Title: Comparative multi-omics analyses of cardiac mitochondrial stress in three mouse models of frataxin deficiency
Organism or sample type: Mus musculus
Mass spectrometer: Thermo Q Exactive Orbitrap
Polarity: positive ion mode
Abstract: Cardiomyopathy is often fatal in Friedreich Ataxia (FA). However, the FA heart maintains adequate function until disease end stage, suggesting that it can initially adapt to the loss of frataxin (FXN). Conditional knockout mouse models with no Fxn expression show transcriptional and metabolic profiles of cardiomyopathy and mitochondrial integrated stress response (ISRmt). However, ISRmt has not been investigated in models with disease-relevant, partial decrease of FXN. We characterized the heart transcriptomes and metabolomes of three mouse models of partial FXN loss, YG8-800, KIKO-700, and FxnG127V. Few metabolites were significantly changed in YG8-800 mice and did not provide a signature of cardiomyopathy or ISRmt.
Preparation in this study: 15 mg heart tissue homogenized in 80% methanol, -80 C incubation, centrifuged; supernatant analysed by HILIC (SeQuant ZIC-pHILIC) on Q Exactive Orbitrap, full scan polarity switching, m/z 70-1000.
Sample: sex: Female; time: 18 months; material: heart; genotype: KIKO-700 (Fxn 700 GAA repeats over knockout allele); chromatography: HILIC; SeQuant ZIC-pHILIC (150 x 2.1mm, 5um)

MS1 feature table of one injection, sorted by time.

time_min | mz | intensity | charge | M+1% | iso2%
6.99 | 302.091 | 1.3e5 | - | - | -
6.99 | 342.170 | 1.3e5 | - | - | -
6.99 | 184.003 | 8.0e4 | - | - | -
6.99 | 368.117 | 6.6e4 | - | - | -
6.99 | 133.099 | 3.6e4 | - | - | -
6.99 | 384.094 | 3.0e4 | - | - | -
7.01 | 277.101 | 2.4e5 | - | - | -
7.01 | 100.112 | 1.4e5 | - | - | -
7.01 | 128.144 | 1.1e5 | - | - | -
7.01 | 208.058 | 1.0e5 | - | - | -
7.01 | 293.128 | 7.5e4 | - | - | -
7.03 | 343.118 | 3.1e5 | - | - | -
7.03 | 126.055 | 2.3e5 | - | - | -
7.03 | 242.079 | 2.3e5 | - | - | -
7.03 | 429.221 | 1.4e5 | - | - | -
7.03 | 176.066 | 1.1e5 | - | - | -
7.03 | 444.271 | 1.1e5 | - | - | -
7.03 | 286.114 | 1.0e5 | - | - | -
7.03 | 207.081 | 1.0e5 | - | - | -
7.03 | 308.108 | 8.0e4 | - | - | -
7.03 | 334.055 | 7.6e4 | - | - | -
7.03 | 94.045 | 3.7e4 | - | - | -
7.03 | 123.079 | 2.8e4 | - | - | -
7.05 | 102.091 | 1.8e5 | - | - | -
7.05 | 184.064 | 1.7e5 | - | - | -
7.05 | 106.086 | 1.2e5 | - | - | -
7.05 | 136.022 | 8.2e4 | - | - | -
7.07 | 204.145 | 1.9e5 | - | - | -
7.07 | 134.071 | 3.8e4 | - | - | -
7.07 | 520.133 | 3.7e4 | - | - | -
7.07 | 113.035 | 3.4e4 | - | - | -
7.07 | 139.997 | 3.0e4 | - | - | -
7.09 | 214.091 | 7.2e4 | - | - | -
7.09 | 132.106 | 4.8e4 | - | - | -
7.09 | 328.143 | 2.9e4 | - | - | -
7.11 | 130.086 | 2.8e5 | - | - | -
7.11 | 118.081 | 1.9e5 | - | - | -
7.11 | 204.156 | 1.2e5 | - | - | -
7.11 | 150.055 | 9.2e4 | - | - | -
7.11 | 186.185 | 6.1e4 | - | - | -
7.11 | 149.023 | 4.9e4 | - | - | -
7.13 | 182.049 | 1.5e5 | - | - | -
7.13 | 134.027 | 1.1e5 | - | - | -
7.13 | 118.079 | 5.2e4 | - | - | -
7.13 | 183.033 | 4.8e4 | - | - | -
7.15 | 193.155 | 1.5e5 | - | - | -
7.15 | 393.107 | 7.1e4 | - | - | -
7.17 | 257.147 | 3.2e5 | - | - | -
7.17 | 133.134 | 2.7e5 | - | - | -
7.17 | 137.040 | 2.4e5 | - | - | -
7.17 | 152.107 | 2.3e5 | - | - | -
7.17 | 156.042 | 1.3e5 | - | - | -
7.17 | 124.076 | 1.1e5 | - | - | -
7.17 | 116.107 | 1.0e5 | - | - | -
7.17 | 264.082 | 1.0e5 | - | - | -
7.17 | 118.123 | 7.7e4 | - | - | -
7.17 | 147.055 | 6.1e4 | - | - | -
7.17 | 152.057 | 5.9e4 | - | - | -
7.17 | 118.095 | 4.9e4 | - | - | -
7.17 | 657.118 | 4.7e4 | - | - | -
7.17 | 180.066 | 4.1e4 | - | - | -
7.17 | 192.102 | 3.7e4 | - | - | -
7.19 | 408.083 | 3.7e5 | - | - | -
7.19 | 137.050 | 2.0e5 | - | - | -
7.19 | 303.192 | 9.4e4 | - | - | -
7.19 | 257.081 | 5.2e4 | - | - | -
7.19 | 364.246 | 4.9e4 | - | - | -
7.19 | 240.159 | 4.5e4 | - | - | -
7.19 | 314.055 | 3.7e4 | - | - | -
7.19 | 176.107 | 2.7e4 | - | - | -
7.22 | 408.149 | 3.0e5 | 1 | 22 | -
7.22 | 299.091 | 2.2e5 | - | - | -
7.22 | 119.083 | 1.9e5 | - | - | -
7.22 | 526.146 | 1.8e5 | 1 | 27 | -
7.22 | 575.125 | 1.6e5 | 1 | 30 | -
7.22 | 159.028 | 1.4e5 | - | - | -
7.22 | 184.097 | 1.2e5 | - | - | -
7.22 | 619.160 | 1.2e5 | 1 | 41 | -
7.22 | 581.133 | 1.0e5 | - | - | -
7.22 | 119.035 | 8.6e4 | - | - | -
7.22 | 778.249 | 6.1e4 | - | - | -
7.22 | 209.092 | 6.0e4 | - | - | -
7.22 | 499.158 | 4.1e4 | - | - | -
7.24 | 202.108 | 2.8e5 | 1 | 12 | -
7.24 | 392.105 | 2.6e5 | - | - | -
7.24 | 270.085 | 1.6e5 | - | - | -
7.24 | 510.183 | 1.5e5 | - | - | -
7.24 | 235.165 | 1.5e5 | - | - | -
7.24 | 160.062 | 9.0e4 | - | - | -
7.24 | 794.226 | 8.4e4 | 1 | 35 | -
7.24 | 216.143 | 8.2e4 | - | - | -
7.24 | 194.103 | 7.9e4 | - | - | -
7.24 | 309.042 | 7.9e4 | - | - | -
7.24 | 166.098 | 5.2e4 | - | - | -
7.24 | 145.097 | 4.3e4 | - | - | -
7.24 | 259.190 | 4.3e4 | - | - | -
7.24 | 181.095 | 3.5e4 | - | - | -
7.26 | 118.092 | 1.2e5 | - | - | -
7.26 | 283.114 | 1.1e5 | - | - | -
7.26 | 346.234 | 8.6e4 | - | - | -
7.26 | 302.109 | 6.8e4 | - | - | -
7.26 | 556.143 | 5.8e4 | - | - | -
7.26 | 131.118 | 5.4e4 | - | - | -
7.26 | 477.176 | 5.3e4 | - | - | -
7.26 | 136.112 | 4.7e4 | - | - | -
7.26 | 420.332 | 4.4e4 | - | - | -
7.26 | 118.072 | 4.3e4 | - | - | -
7.26 | 461.211 | 4.0e4 | - | - | -
7.26 | 480.176 | 3.7e4 | - | - | -
7.26 | 461.197 | 3.6e4 | - | - | -
7.26 | 255.091 | 3.4e4 | - | - | -
7.26 | 816.207 | 3.2e4 | - | - | -
7.26 | 191.082 | 3.1e4 | - | - | -
7.28 | 136.076 | 2.6e5 | 1 | 11 | -
7.28 | 311.127 | 2.2e5 | - | - | -
7.28 | 635.138 | 1.6e5 | 1 | 30 | -
7.28 | 314.146 | 1.2e5 | - | - | -
7.28 | 229.146 | 8.8e4 | - | - | -
7.28 | 510.167 | 8.1e4 | - | - | -
7.28 | 365.228 | 7.9e4 | - | - | -
7.28 | 191.150 | 5.6e4 | - | - | -
7.28 | 372.152 | 5.5e4 | - | - | -
7.28 | 220.107 | 4.6e4 | - | - | -
7.28 | 502.158 | 3.9e4 | - | - | -
7.28 | 258.074 | 3.4e4 | - | - | -
7.30 | 138.055 | 1.6e5 | - | - | -
7.30 | 181.064 | 8.8e4 | - | - | -
7.30 | 154.072 | 6.0e4 | - | - | -
7.30 | 167.082 | 5.8e4 | - | - | -
7.30 | 333.109 | 5.2e4 | - | - | -
7.30 | 411.100 | 3.3e4 | - | - | -
7.30 | 240.232 | 3.1e4 | - | - | -
7.32 | 248.170 | 1.1e5 | - | - | -
7.32 | 427.077 | 7.6e4 | - | - | -
7.32 | 390.162 | 7.5e4 | - | - | -
7.32 | 532.163 | 6.5e4 | - | - | -
7.32 | 111.092 | 4.7e4 | - | - | -
7.32 | 300.095 | 4.1e4 | - | - | -
7.32 | 168.052 | 3.1e4 | - | - | -
7.34 | 367.056 | 9.6e4 | - | - | -
7.34 | 433.082 | 8.4e4 | - | - | -
7.34 | 166.108 | 7.3e4 | - | - | -
7.34 | 292.067 | 7.1e4 | - | - | -
7.34 | 340.068 | 6.1e4 | - | - | -
7.34 | 400.183 | 4.9e4 | - | - | -
7.34 | 159.100 | 4.4e4 | - | - | -
7.34 | 190.050 | 3.9e4 | - | - | -
7.34 | 644.129 | 3.6e4 | - | - | -
7.34 | 373.322 | 3.4e4 | - | - | -
7.34 | 354.078 | 3.1e4 | - | - | -
7.36 | 270.131 | 2.7e5 | 1 | 14 | -
7.36 | 249.147 | 2.3e5 | - | - | -
7.36 | 313.052 | 2.1e5 | - | - | -
7.36 | 423.135 | 1.7e5 | - | - | -
7.36 | 449.059 | 1.4e5 | - | - | -
7.36 | 190.155 | 1.2e5 | - | - | -
7.36 | 133.072 | 1.0e5 | - | - | -
7.36 | 108.081 | 7.0e4 | - | - | -
7.36 | 132.107 | 6.4e4 | - | - | -
7.36 | 189.076 | 6.2e4 | - | - | -
7.36 | 203.103 | 5.4e4 | - | - | -
7.36 | 260.062 | 4.9e4 | - | - | -
7.36 | 171.138 | 4.5e4 | - | - | -
7.36 | 161.071 | 4.5e4 | - | - | -
7.36 | 411.057 | 4.4e4 | - | - | -
7.36 | 181.036 | 3.8e4 | - | - | -
7.36 | 504.155 | 3.8e4 | - | - | -
7.36 | 464.206 | 3.6e4 | - | - | -
7.36 | 103.131 | 3.3e4 | - | - | -
7.38 | 132.097 | 5.9e4 | - | - | -
7.38 | 176.066 | 5.3e4 | - | - | -
7.38 | 176.119 | 4.6e4 | - | - | -
7.38 | 142.050 | 3.9e4 | - | - | -
7.38 | 349.029 | 3.6e4 | - | - | -
7.38 | 333.168 | 3.3e4 | - | - | -
7.38 | 430.064 | 3.1e4 | - | - | -
7.40 | 271.097 | 1.0e5 | - | - | -
7.40 | 131.163 | 6.9e4 | - | - | -
7.40 | 288.228 | 3.0e4 | - | - | -
7.42 | 255.119 | 1.6e5 | - | - | -
7.42 | 132.097 | 6.4e4 | - | - | -
7.42 | 334.055 | 4.6e4 | - | - | -
7.42 | 318.078 | 3.4e4 | - | - | -
7.42 | 113.035 | 3.2e4 | - | - | -
7.42 | 154.086 | 2.9e4 | - | - | -
7.44 | 212.128 | 2.2e5 | 1 | 12 | -
7.44 | 277.101 | 8.5e4 | - | - | -
7.44 | 730.168 | 5.4e4 | - | - | -
7.44 | 177.125 | 5.2e4 | - | - | -
7.44 | 137.059 | 4.7e4 | - | - | -
7.44 | 198.110 | 4.6e4 | - | - | -
7.44 | 161.092 | 4.6e4 | - | - | -
7.44 | 143.118 | 4.6e4 | - | - | -
7.44 | 171.028 | 4.3e4 | - | - | -
7.44 | 229.139 | 4.2e4 | - | - | -
7.44 | 134.106 | 3.4e4 | - | - | -
7.44 | 196.035 | 3.3e4 | - | - | -
7.47 | 172.119 | 3.3e5 | - | - | -
7.47 | 147.077 | 2.7e5 | - | - | -
7.47 | 160.133 | 2.6e5 | - | - | -
7.47 | 136.048 | 1.8e5 | - | - | -
7.47 | 348.071 | 1.4e5 | - | - | -
7.47 | 148.061 | 1.3e5 | - | - | -
7.47 | 382.147 | 1.3e5 | - | - | -
7.47 | 199.002 | 1.1e5 | - | - | -
7.47 | 125.107 | 1.0e5 | - | - | -
7.47 | 101.107 | 9.1e4 | - | - | -
7.47 | 117.102 | 5.9e4 | - | - | -
7.47 | 181.015 | 5.4e4 | - | - | -
7.47 | 186.996 | 5.1e4 | - | - | -
7.47 | 196.004 | 4.4e4 | - | - | -
7.47 | 169.097 | 4.2e4 | - | - | -
7.47 | 179.103 | 3.9e4 | - | - | -
7.47 | 153.139 | 3.6e4 | - | - | -
7.47 | 156.102 | 3.6e4 | - | - | -
7.47 | 430.157 | 3.4e4 | - | - | -
7.47 | 189.124 | 3.4e4 | - | - | -
7.47 | 199.108 | 3.1e4 | - | - | -
7.47 | 144.048 | 3.0e4 | - | - | -
7.47 | 108.068 | 2.7e4 | - | - | -
7.49 | 104.992 | 2.0e5 | - | - | -
7.49 | 229.170 | 4.6e4 | - | - | -
7.49 | 394.063 | 3.3e4 | - | - | -
7.49 | 685.203 | 3.1e4 | - | - | -
7.49 | 207.124 | 3.1e4 | - | - | -
7.49 | 224.128 | 2.9e4 | - | - | -
7.49 | 212.104 | 2.8e4 | - | - | -
7.49 | 157.109 | 2.7e4 | - | - | -
7.51 | 162.076 | 1.4e5 | - | - | -
7.51 | 339.018 | 1.0e5 | - | - | -
7.51 | 294.155 | 8.8e4 | - | - | -
7.53 | 128.954 | 1.6e5 | - | - | -
7.53 | 151.087 | 7.0e4 | - | - | -
7.53 | 144.982 | 5.9e4 | - | - | -
7.53 | 254.996 | 4.6e4 | - | - | -
7.53 | 114.070 | 3.9e4 | - | - | -
7.53 | 288.031 | 3.2e4 | - | - | -
7.53 | 130.123 | 3.2e4 | - | - | -
7.53 | 193.002 | 3.0e4 | - | - | -
7.53 | 155.045 | 2.7e4 | - | - | -
7.55 | 247.004 | 1.7e5 | - | - | -
7.55 | 364.017 | 7.9e4 | - | - | -
7.55 | 379.994 | 6.5e4 | - | - | -
7.55 | 297.007 | 5.8e4 | - | - | -
7.55 | 297.991 | 5.2e4 | - | - | -
7.55 | 223.042 | 4.3e4 | - | - | -
7.55 | 322.006 | 4.1e4 | - | - | -
7.55 | 178.134 | 3.3e4 | - | - | -
7.55 | 338.968 | 3.1e4 | - | - | -
7.55 | 249.001 | 3.1e4 | - | - | -
7.55 | 420.970 | 2.7e4 | - | - | -
7.57 | 262.982 | 1.7e5 | - | - | -
7.57 | 171.077 | 1.3e5 | - | - | -
7.57 | 178.086 | 7.9e4 | - | - | -
7.57 | 179.995 | 7.7e4 | - | - | -
7.57 | 217.098 | 4.9e4 | - | - | -
7.57 | 197.009 | 3.7e4 | - | - | -
7.57 | 344.985 | 3.4e4 | - | - | -
7.57 | 220.971 | 3.3e4 | - | - | -
7.57 | 265.052 | 3.3e4 | - | - | -
7.57 | 224.979 | 3.0e4 | - | - | -
7.60 | 404.994 | 3.3e4 | - | - | -
7.60 | 276.144 | 3.2e4 | - | - | -
7.60 | 200.034 | 2.9e4 | - | - | -
7.60 | 172.133 | 2.8e4 | - | - | -
7.62 | 196.108 | 8.2e4 | - | - | -
7.62 | 174.113 | 3.6e4 | - | - | -
7.62 | 211.997 | 2.7e4 | - | - | -
7.64 | 141.066 | 1.3e5 | - | - | -
7.64 | 200.997 | 4.4e4 | - | - | -
7.64 | 146.981 | 3.2e4 | - | - | -
7.64 | 140.071 | 3.1e4 | - | - | -
7.64 | 198.011 | 3.1e4 | - | - | -
7.64 | 340.997 | 3.0e4 | - | - | -
7.66 | 139.058 | 1.8e5 | - | - | -
7.66 | 307.008 | 9.2e4 | - | - | -
7.66 | 291.030 | 6.7e4 | - | - | -
7.66 | 367.017 | 4.8e4 | - | - | -
7.68 | 178.144 | 3.2e4 | - | - | -
7.68 | 223.129 | 2.7e4 | - | - | -
7.70 | 266.031 | 1.9e5 | - | - | -
7.70 | 250.054 | 1.8e5 | 1 | 16 | 17
7.70 | 165.114 | 6.0e4 | - | - | -
7.70 | 284.030 | 4.0e4 | - | - | -
7.70 | 228.072 | 3.5e4 | - | - | -
7.70 | 130.061 | 2.7e4 | - | - | -
7.73 | 303.065 | 1.1e5 | - | - | -
7.73 | 149.019 | 8.9e4 | - | - | -
7.73 | 123.092 | 8.7e4 | - | - | -
7.73 | 227.139 | 7.2e4 | - | - | -
7.73 | 192.102 | 5.5e4 | - | - | -
7.73 | 326.040 | 4.7e4 | - | - | -
7.73 | 244.050 | 4.1e4 | - | - | -
7.73 | 424.064 | 3.6e4 | - | - | -
7.73 | 284.071 | 3.3e4 | - | - | -
7.73 | 160.037 | 3.2e4 | - | - | -
7.73 | 342.018 | 3.2e4 | - | - | -
7.73 | 135.092 | 3.2e4 | - | - | -
7.73 | 165.066 | 3.1e4 | - | - | -
7.73 | 258.109 | 2.7e4 | - | - | -
7.75 | 292.176 | 3.6e5 | 1 | 13 | -
7.75 | 146.060 | 2.1e5 | - | - | -
7.75 | 326.083 | 9.6e4 | - | - | -
7.75 | 158.081 | 9.5e4 | - | - | -
7.75 | 118.065 | 7.4e4 | - | - | -
7.75 | 159.157 | 5.4e4 | - | - | -
7.75 | 304.070 | 4.6e4 | - | - | -
7.75 | 309.070 | 3.4e4 | - | - | -
7.75 | 151.056 | 3.2e4 | - | - | -
7.75 | 153.090 | 3.2e4 | - | - | -
7.75 | 288.093 | 3.2e4 | - | - | -
7.77 | 487.179 | 2.9e5 | 1 | 22 | -
7.77 | 176.092 | 2.3e5 | - | - | -
7.77 | 282.049 | 1.3e5 | - | - | -
7.77 | 144.081 | 1.2e5 | - | - | -
7.77 | 249.061 | 9.2e4 | - | - | -
7.77 | 383.088 | 8.6e4 | - | - | -
7.77 | 252.108 | 7.5e4 | - | - | -
7.77 | 127.050 | 7.0e4 | - | - | -
7.77 | 328.114 | 4.6e4 | - | - | -
7.77 | 365.128 | 3.9e4 | - | - | -
7.77 | 325.047 | 3.7e4 | - | - | -
7.77 | 307.044 | 3.1e4 | - | - | -
7.77 | 307.063 | 3.0e4 | - | - | -
7.77 | 344.092 | 3.0e4 | - | - | -
7.79 | 302.146 | 3.4e5 | 1 | 12 | -
7.79 | 138.091 | 1.8e5 | - | - | -
7.79 | 342.061 | 9.5e4 | 1 | 21 | -
7.79 | 159.092 | 8.7e4 | - | - | -
7.79 | 509.161 | 7.3e4 | - | - | -
7.79 | 204.134 | 6.1e4 | - | - | -
7.79 | 170.060 | 5.0e4 | - | - | -
7.79 | 164.107 | 4.7e4 | - | - | -
7.79 | 158.118 | 4.6e4 | - | - | -
7.79 | 273.076 | 3.3e4 | - | - | -
7.79 | 245.090 | 3.3e4 | - | - | -
7.79 | 148.133 | 2.7e4 | - | - | -
7.81 | 104.053 | 1.9e5 | - | - | -
7.81 | 311.035 | 7.7e4 | - | - | -
7.81 | 287.088 | 7.3e4 | - | - | -
7.81 | 223.996 | 4.2e4 | - | - | -
7.81 | 221.122 | 3.0e4 | - | - | -
7.81 | 144.138 | 2.9e4 | - | - | -
7.81 | 181.022 | 2.7e4 | - | - | -
7.83 | 246.095 | 2.3e5 | - | - | -
7.83 | 289.053 | 9.4e4 | - | - | -
7.83 | 270.058 | 9.3e4 | - | - | -
7.83 | 254.031 | 9.0e4 | - | - | -
7.83 | 367.144 | 5.0e4 | - | - | -
7.83 | 151.058 | 4.7e4 | - | - | -
7.83 | 270.008 | 4.2e4 | - | - | -
7.83 | 392.095 | 4.0e4 | - | - | -
7.83 | 132.081 | 3.6e4 | - | - | -
7.83 | 322.081 | 3.1e4 | - | - | -
7.83 | 295.058 | 2.9e4 | - | - | -
7.85 | 180.033 | 3.3e5 | - | - | -
7.85 | 224.113 | 2.4e5 | 1 | 11 | -
7.85 | 194.022 | 8.8e4 | - | - | -
7.85 | 150.065 | 5.5e4 | - | - | -
7.85 | 248.027 | 5.0e4 | - | - | -
7.85 | 247.067 | 3.5e4 | - | - | -
7.85 | 202.015 | 3.1e4 | - | - | -
7.85 | 352.012 | 2.9e4 | - | - | -
7.85 | 314.009 | 2.8e4 | - | - | -
7.87 | 232.049 | 1.6e5 | - | - | -
7.87 | 180.102 | 6.1e4 | - | - | -
7.87 | 174.039 | 6.0e4 | - | - | -
7.87 | 336.034 | 4.0e4 | - | - | -
7.90 | 230.140 | 9.6e4 | - | - | -
7.90 | 150.091 | 3.5e4 | - | - | -
7.90 | 117.114 | 2.8e4 | - | - | -
7.92 | 184.145 | 7.7e4 | - | - | -
7.92 | 188.128 | 7.6e4 | - | - | -
7.92 | 123.079 | 3.9e4 | - | - | -
7.94 | 160.108 | 3.5e4 | - | - | -
7.96 | 152.057 | 1.7e5 | - | - | -
7.96 | 103.123 | 7.6e4 | - | - | -
7.98 | 227.223 | 4.8e4 | - | - | -
7.98 | 373.322 | 3.5e4 | - | - | -
8.00 | 131.082 | 1.3e5 | - | - | -
8.00 | 272.197 | 5.7e4 | - | - | -
8.00 | 238.987 | 4.4e4 | - | - | -
8.00 | 229.136 | 2.9e4 | - | - | -
8.00 | 371.008 | 2.8e4 | - | - | -
8.00 | 344.985 | 2.7e4 | - | - | -
8.02 | 282.120 | 2.5e5 | 1 | 11 | -
8.02 | 135.003 | 1.7e5 | - | - | -
8.02 | 129.102 | 1.6e5 | - | - | -
8.02 | 227.086 | 1.5e5 | - | - | -
8.02 | 200.122 | 1.2e5 | - | - | -
8.02 | 229.145 | 1.1e5 | - | - | -
8.02 | 283.096 | 5.9e4 | - | - | -
8.02 | 150.078 | 4.3e4 | - | - | -
8.02 | 141.048 | 3.6e4 | - | - | -
8.02 | 192.077 | 3.3e4 | - | - | -
8.02 | 198.124 | 3.1e4 | - | - | -
8.02 | 197.961 | 3.1e4 | - | - | -
8.04 | 236.038 | 2.7e5 | 1 | 13 | 15
8.04 | 244.111 | 2.5e5 | 1 | 14 | -
8.04 | 193.119 | 1.9e5 | - | - | -
